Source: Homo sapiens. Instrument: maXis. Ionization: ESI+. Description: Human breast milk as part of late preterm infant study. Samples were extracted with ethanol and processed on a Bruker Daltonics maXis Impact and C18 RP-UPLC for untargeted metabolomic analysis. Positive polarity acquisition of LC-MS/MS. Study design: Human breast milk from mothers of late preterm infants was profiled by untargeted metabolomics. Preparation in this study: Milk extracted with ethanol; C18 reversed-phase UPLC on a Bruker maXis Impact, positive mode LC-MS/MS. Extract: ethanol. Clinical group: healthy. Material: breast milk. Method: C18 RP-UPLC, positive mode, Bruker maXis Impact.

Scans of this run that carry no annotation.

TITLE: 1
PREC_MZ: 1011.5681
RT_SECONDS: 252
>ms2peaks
226.1205	25,
244.1669	19,
309.1557	12,
323.1703	11,
327.1662	15,
373.1952	10,
436.2578	28,
469.2779	20,
501.2492	17,
511.2889	25,
600.3166	48,
601.3255	15,
624.3773	12,
687.3828	100,
687.8861	88,
688.3867	39,
773.4313	13,
946.5342	10

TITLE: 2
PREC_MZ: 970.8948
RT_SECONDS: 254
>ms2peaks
86.0978	23,
183.1504	39,
185.1670	26,
211.1455	39,
213.1612	44,
226.1194	23,
243.1108	35,
258.1095	40,
259.0941	38,
276.1199	55,
310.2138	63,
354.1786	27,
373.1385	49,
390.1654	100,
423.2978	28,
453.2481	30,
503.2476	41,
552.3199	39

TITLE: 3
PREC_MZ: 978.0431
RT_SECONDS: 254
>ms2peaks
143.1187	9,
183.1540	7,
226.1182	7,
244.1663	16,
252.1344	7,
310.2115	11,
351.2046	42,
352.2052	10,
379.1988	75,
380.2019	17,
450.2722	21,
478.2691	100,
479.2697	25,
584.3099	9,
591.3522	39,
592.3532	14,
682.3678	7,
738.9148	7

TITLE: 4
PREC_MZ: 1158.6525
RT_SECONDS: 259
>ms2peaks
86.0964	23,
199.1823	56,
227.1770	100,
340.2626	22,
415.2556	28,
426.2361	27,
572.3341	30,
784.9437	43,
785.4485	38,
814.4622	24,
862.4860	46,
863.4851	22,
871.0049	23,
952.5396	35,
953.0341	25,
1143.6613	50,
1144.6473	42,
1158.6538	31

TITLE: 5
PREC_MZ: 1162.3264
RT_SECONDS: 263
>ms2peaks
226.1196	33,
244.1670	15,
309.1571	16,
327.1678	22,
436.2581	17,
440.2508	15,
469.2769	22,
511.2891	44,
624.3730	30,
687.3831	100,
687.8842	73,
688.3866	30,
999.0637	20,
999.5674	20,
1000.0696	14,
1051.5981	35,
1052.6016	23,
1056.1086	13

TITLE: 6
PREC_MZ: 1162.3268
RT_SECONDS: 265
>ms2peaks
226.1197	36,
244.1667	15,
309.1570	17,
327.1679	23,
355.2356	14,
436.2567	16,
440.2520	16,
469.2763	22,
511.2886	47,
512.2922	14,
624.3717	29,
687.3849	100,
687.8841	68,
688.3868	28,
999.0638	17,
999.5665	17,
1051.5963	38,
1052.5991	21

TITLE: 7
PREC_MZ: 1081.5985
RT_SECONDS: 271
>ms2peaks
136.0762	56,
169.1341	71,
205.1199	74,
280.1675	70,
298.1772	53,
381.7187	53,
417.2373	100,
417.7383	50,
426.2357	70,
438.2496	93,
448.2336	52,
473.7826	50,
474.2819	54,
530.8221	48,
572.3301	87,
572.8320	74,
729.4066	54,
862.4831	68

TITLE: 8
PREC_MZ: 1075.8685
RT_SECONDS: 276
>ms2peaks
136.0760	8,
183.1501	12,
185.1658	7,
211.1448	7,
213.1614	10,
215.1403	100,
216.1433	11,
226.1200	5,
310.2140	19,
354.1777	8,
378.2046	21,
379.2074	5,
395.3021	4,
423.2979	7,
453.2486	9,
464.2283	4,
552.3157	9,
577.3122	3

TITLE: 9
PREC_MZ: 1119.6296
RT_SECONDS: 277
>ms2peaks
198.1253	10,
226.1196	69,
227.1216	12,
323.1729	14,
327.1687	12,
341.1837	100,
342.1864	16,
436.2592	10,
440.2552	10,
511.2913	21,
624.3717	14,
697.3765	10,
887.4806	18,
888.4837	13,
905.4858	20,
906.4919	10,
1051.5967	17,
1052.6010	11

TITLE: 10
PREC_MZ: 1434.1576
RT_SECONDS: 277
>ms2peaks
183.1495	26,
185.1638	12,
211.1443	26,
213.1603	23,
215.1400	100,
216.1426	11,
279.1722	14,
310.2137	49,
354.1773	16,
378.2029	46,
379.2093	15,
395.3034	16,
423.2998	26,
453.2481	20,
552.3165	20,
1362.7834	12,
1363.1068	11,
1434.1566	33

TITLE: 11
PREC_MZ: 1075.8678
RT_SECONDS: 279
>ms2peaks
136.0781	9,
183.1512	13,
185.1663	7,
211.1454	10,
213.1580	6,
215.1399	100,
216.1438	12,
226.1183	7,
233.1288	5,
310.2133	17,
311.2193	5,
354.1798	9,
378.2052	22,
395.3015	6,
423.2978	7,
453.2482	9,
552.3149	6,
691.3480	5

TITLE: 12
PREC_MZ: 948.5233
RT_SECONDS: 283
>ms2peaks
110.0724	16,
157.0973	14,
183.1504	14,
185.0934	21,
211.1454	35,
226.1194	16,
268.1307	78,
286.1414	100,
287.1444	16,
326.2094	32,
353.2217	12,
371.2309	38,
381.2160	74,
382.2181	16,
399.2255	63,
400.2296	14,
507.2274	30,
948.5196	92

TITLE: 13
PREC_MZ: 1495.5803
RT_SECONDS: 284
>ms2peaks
183.1504	51,
211.1471	32,
227.1768	55,
255.1716	88,
291.1717	42,
311.2003	69,
321.1806	41,
339.1930	64,
352.2271	51,
354.1772	45,
436.2474	100,
453.2509	65,
465.3068	38,
531.3203	36,
549.3286	72,
552.3132	70,
784.9452	33,
862.4737	43

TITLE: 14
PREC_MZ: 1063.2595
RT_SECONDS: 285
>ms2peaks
183.1497	6,
198.1251	5,
226.1194	36,
230.1139	5,
248.1247	5,
323.1721	5,
327.1669	6,
328.1533	7,
345.1781	100,
346.1802	20,
408.2621	5,
436.2583	22,
437.2603	7,
555.3163	7,
780.4257	9,
781.4304	4,
855.9987	5,
856.4933	5

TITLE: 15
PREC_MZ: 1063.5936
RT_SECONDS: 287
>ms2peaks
115.0854	8,
169.1350	7,
183.1487	14,
211.1461	12,
226.1189	51,
227.1064	7,
323.1794	11,
327.1660	11,
328.1532	7,
345.1778	100,
346.1813	25,
354.1747	8,
408.2600	8,
436.2614	18,
437.2654	8,
555.3120	10,
697.3746	8,
780.4265	7

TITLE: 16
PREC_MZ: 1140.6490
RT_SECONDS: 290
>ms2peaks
183.1508	37,
211.1442	22,
226.1201	100,
323.1739	49,
327.1677	32,
354.1794	33,
355.2342	37,
426.2367	24,
436.2563	43,
453.2460	20,
511.2912	47,
572.3318	34,
624.3738	58,
625.3776	24,
697.3743	21,
862.4784	26,
1051.5995	51,
1052.6041	33

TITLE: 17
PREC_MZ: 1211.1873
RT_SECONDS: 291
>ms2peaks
183.1501	8,
211.1444	8,
226.1197	27,
244.1661	10,
309.1571	9,
323.1729	11,
327.1678	13,
436.2588	25,
440.2538	10,
469.2777	16,
511.2886	21,
624.3721	17,
687.3837	100,
687.8838	73,
688.3876	37,
1059.6240	9,
1204.6793	11,
1205.1808	8

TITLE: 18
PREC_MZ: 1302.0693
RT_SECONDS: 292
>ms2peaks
183.1509	7,
226.1204	26,
323.1728	21,
327.1672	9,
341.1833	8,
355.2366	9,
436.2572	15,
438.2364	100,
439.2392	22,
440.2481	11,
511.2880	17,
624.3727	22,
625.3776	7,
697.3760	8,
1051.5983	13,
1052.6066	8,
1059.6224	7,
1143.6558	7

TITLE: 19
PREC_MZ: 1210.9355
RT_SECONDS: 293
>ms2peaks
211.1458	10,
226.1203	30,
244.1653	15,
309.1568	9,
323.1731	12,
327.1670	13,
436.2573	27,
440.2522	9,
469.2769	15,
511.2881	25,
624.3737	16,
687.3831	100,
687.8856	73,
688.3861	31,
688.8841	11,
697.3677	11,
1059.6278	10,
1204.6812	11

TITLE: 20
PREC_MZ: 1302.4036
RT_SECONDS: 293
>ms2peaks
183.1510	13,
198.1233	9,
226.1199	31,
309.1570	9,
323.1726	26,
327.1686	14,
355.2337	14,
436.2562	16,
438.2368	100,
439.2396	22,
440.2475	11,
511.2899	30,
572.8343	8,
624.3722	26,
1051.6002	20,
1052.6025	15,
1059.6262	9,
1143.6553	10

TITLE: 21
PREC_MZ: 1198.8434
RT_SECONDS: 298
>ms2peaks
183.1512	12,
226.1199	45,
323.1733	18,
327.1680	14,
436.2564	39,
469.2793	19,
511.2886	24,
598.3061	14,
624.3741	22,
640.3819	14,
687.3845	100,
687.8851	80,
688.3873	36,
1059.6222	22,
1189.9224	12,
1190.1719	18,
1190.4207	18,
1190.6747	13

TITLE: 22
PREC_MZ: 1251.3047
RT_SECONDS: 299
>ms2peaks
226.1197	18,
227.1041	4,
323.1724	17,
327.1682	4,
341.1840	9,
436.2582	13,
437.2600	4,
438.2366	100,
439.2405	26,
440.2462	6,
511.2900	8,
551.3226	4,
598.3050	4,
624.3729	10,
946.5411	4,
1059.6208	10,
1060.6245	5,
1061.6172	4

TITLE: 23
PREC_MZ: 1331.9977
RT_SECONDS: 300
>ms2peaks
183.1507	4,
197.1300	5,
198.1261	5,
226.1198	31,
323.1700	6,
327.1704	7,
345.1774	100,
346.1816	14,
408.2603	5,
427.2361	5,
436.2576	27,
437.2631	9,
540.3219	4,
555.3167	18,
556.3204	6,
687.3860	6,
780.4248	26,
781.4261	11

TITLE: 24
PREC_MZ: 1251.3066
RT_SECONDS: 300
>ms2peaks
226.1203	19,
323.1732	14,
327.1684	6,
341.1848	10,
342.1865	5,
436.2574	14,
437.2607	4,
438.2365	100,
439.2397	25,
440.2469	8,
511.2902	9,
598.3036	4,
624.3741	9,
640.3843	5,
697.3751	5,
721.4261	4,
1059.6162	9,
1060.6244	6

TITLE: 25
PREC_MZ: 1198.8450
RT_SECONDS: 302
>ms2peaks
183.1499	17,
211.1465	22,
226.1196	65,
244.1669	14,
323.1732	22,
327.1678	18,
436.2574	46,
469.2782	20,
470.2488	13,
511.2893	27,
598.3033	18,
624.3735	24,
687.3845	100,
687.8859	72,
688.3902	38,
697.3704	14,
1059.6268	19,
1060.6241	14

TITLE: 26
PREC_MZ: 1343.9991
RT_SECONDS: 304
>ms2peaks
226.1201	13,
268.1300	5,
286.1396	8,
323.1725	13,
341.1839	8,
371.2315	4,
381.2156	8,
399.2247	6,
436.2572	7,
438.2363	100,
439.2383	22,
440.2455	6,
511.2910	6,
551.3198	5,
624.3715	6,
1059.6237	6,
1060.6233	4,
1061.6102	3

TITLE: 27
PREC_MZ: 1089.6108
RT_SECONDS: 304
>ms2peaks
169.1325	15,
183.1494	41,
198.1240	16,
211.1457	31,
226.1196	100,
268.1317	17,
268.1706	16,
286.1389	23,
340.1668	19,
381.2174	16,
399.2225	18,
410.2442	26,
436.2558	43,
453.2443	24,
458.2651	47,
473.2443	17,
507.2296	16,
584.3116	25

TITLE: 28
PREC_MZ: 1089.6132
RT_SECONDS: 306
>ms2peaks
183.1504	42,
211.1454	41,
226.1190	100,
268.1314	43,
286.1411	31,
323.1719	29,
354.1790	22,
371.2319	18,
381.2142	32,
399.2261	41,
436.2582	35,
453.2448	18,
511.2903	26,
572.3306	20,
598.2983	20,
624.3747	25,
862.4791	17,
1060.6002	20

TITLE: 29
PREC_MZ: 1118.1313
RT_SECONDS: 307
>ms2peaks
169.0990	27,
183.1508	32,
211.1432	46,
226.1201	100,
227.1757	29,
244.1693	31,
268.1670	39,
340.1621	59,
367.2361	30,
410.2422	41,
453.2485	47,
473.2410	30,
566.3305	57,
584.3057	37,
584.8135	44,
682.3671	50,
776.4698	30,
1072.6149	34

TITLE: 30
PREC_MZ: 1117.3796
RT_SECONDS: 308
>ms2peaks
183.1509	39,
211.1455	42,
226.1205	100,
244.1675	42,
268.1663	60,
340.1624	76,
367.2350	44,
410.2427	76,
453.2480	61,
473.2410	42,
566.3311	70,
584.3101	81,
584.8104	48,
682.3687	46,
682.8710	46,
862.4674	44,
889.5472	46,
1072.6000	40

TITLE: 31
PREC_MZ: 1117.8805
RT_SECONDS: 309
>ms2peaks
169.0982	47,
211.1456	41,
226.1200	96,
244.1668	44,
268.1666	56,
340.1640	100,
367.2357	46,
410.2400	90,
453.2479	81,
566.3336	77,
584.3077	78,
584.8098	52,
682.3693	47,
682.8704	43,
683.3728	45,
733.4321	41,
889.5516	45,
1072.6088	42

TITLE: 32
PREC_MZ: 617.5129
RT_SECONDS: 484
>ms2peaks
287.9470	2,
289.9454	2,
331.9549	4,
335.1691	5,
351.9620	3,
353.9573	2,
393.9713	9,
413.9780	4,
415.9751	7,
455.9891	6,
457.9855	2,
475.9959	9,
477.9910	17,
540.0071	45,
541.0057	2,
558.0176	14,
615.5138	1,
617.5129	100

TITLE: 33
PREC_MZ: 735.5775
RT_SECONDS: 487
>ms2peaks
140.0707	16,
184.0746	43,
369.2124	6,
375.2304	8,
376.2328	5,
379.2836	100,
380.2869	20,
617.5190	17,
618.5153	10

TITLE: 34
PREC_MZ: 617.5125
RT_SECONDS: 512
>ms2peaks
289.9413	2,
290.9282	2,
291.9408	2,
331.9551	3,
333.9514	2,
351.9598	3,
373.9653	1,
393.9714	7,
413.9794	6,
415.9740	6,
455.9887	7,
457.9832	2,
475.9965	9,
477.9894	14,
540.0076	38,
541.0076	2,
558.0180	14,
617.5128	100

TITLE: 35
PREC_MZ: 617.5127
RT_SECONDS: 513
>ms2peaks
287.9498	1,
289.9442	1,
290.9287	1,
329.9585	1,
331.9552	2,
351.9615	2,
353.9596	2,
393.9715	5,
413.9782	3,
415.9729	4,
455.9867	4,
457.9861	2,
475.9963	6,
477.9892	10,
540.0059	24,
541.0087	1,
558.0176	9,
617.5126	100

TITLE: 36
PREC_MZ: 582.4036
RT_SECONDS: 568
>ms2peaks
558.0229	8,
582.4039	100

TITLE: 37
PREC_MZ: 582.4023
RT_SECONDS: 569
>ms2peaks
558.0154	9,
582.4039	100

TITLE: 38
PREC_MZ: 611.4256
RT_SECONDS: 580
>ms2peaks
611.3168	3,
611.4257	100,
611.9253	76

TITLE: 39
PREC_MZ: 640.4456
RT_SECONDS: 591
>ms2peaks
639.4291	3,
640.4445	100

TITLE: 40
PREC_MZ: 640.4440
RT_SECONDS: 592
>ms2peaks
640.4452	100

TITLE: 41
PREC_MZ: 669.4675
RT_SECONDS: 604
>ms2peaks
284.8150	2,
669.4658	100

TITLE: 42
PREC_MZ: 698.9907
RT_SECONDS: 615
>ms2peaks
365.1086	5,
698.9870	100

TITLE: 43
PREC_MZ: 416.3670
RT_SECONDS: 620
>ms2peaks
122.0737	5,
150.0655	27,
151.0753	100,
152.0789	7,
164.0818	5,
191.1072	18,
416.3653	33

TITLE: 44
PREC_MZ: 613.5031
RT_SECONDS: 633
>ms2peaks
613.5012	100

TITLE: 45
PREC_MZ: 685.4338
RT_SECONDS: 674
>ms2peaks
685.2947	3,
685.4348	100
